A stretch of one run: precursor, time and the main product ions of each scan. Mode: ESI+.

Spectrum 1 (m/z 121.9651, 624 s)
80.9361 1
95.0587 1
100.9478 1
108.9452 1
121.9658 100

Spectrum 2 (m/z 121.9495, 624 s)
80.9451 100
98.9528 78

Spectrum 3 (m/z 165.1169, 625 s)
83.0642 5
107.0593 3
123.0902 8
124.0865 100
125.0796 13
147.0890 10
148.0871 10
149.0874 3

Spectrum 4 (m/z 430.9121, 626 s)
90.9765 34
158.9631 68
216.9238 11
225.0235 10
226.9013 9
226.9503 100
295.1475 11
350.9534 11
365.1297 19
428.2041 11
428.3035 40
429.0403 11
429.2189 18
429.2817 66

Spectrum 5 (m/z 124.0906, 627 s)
83.0602 2
124.0870 100

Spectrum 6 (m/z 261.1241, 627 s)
90.9768 81
105.0026 41
113.0688 50
121.0636 52
122.0619 31
126.0253 100
148.0885 41
158.9632 71
191.0176 48
202.1163 33
215.0537 36
218.1704 45
242.0895 36

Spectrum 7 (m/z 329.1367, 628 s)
90.9803 100
126.9243 58
137.0580 42
149.0592 95
158.9657 57
165.1139 35
181.0864 44
187.0992 36
191.0176 42
192.0266 35
207.1288 65
283.1571 75
327.0858 51
327.3779 56

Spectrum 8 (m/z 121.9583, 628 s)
103.9549 71
106.8988 100

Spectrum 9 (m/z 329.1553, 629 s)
90.9776 9
105.0484 10
141.0551 7
141.0941 10
165.1176 8
170.9789 10
191.0115 7
207.1276 10
236.7647 7
255.1180 14
260.0905 7
283.0780 7
283.1583 14
329.1557 100

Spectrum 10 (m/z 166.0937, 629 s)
83.0601 6
84.0450 3
124.0866 100
125.0801 12
148.0839 5
149.0684 7

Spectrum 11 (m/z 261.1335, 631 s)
126.0251 100
132.9846 48
150.0981 57
158.9648 96
161.0733 36
164.1156 36
165.0786 52
169.0765 61
181.0023 37
191.9124 52
201.1352 43
202.1336 46
215.0933 37
220.1787 45

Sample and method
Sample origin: Homo sapiens
Instrument: impact
This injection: material: feces; method: C18 reverse phase, ESI positive, Maxis Impact HD; time: day 2; extract: ethanol-water (9:1); clinical group: healthy
Data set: Malawi Legume Study
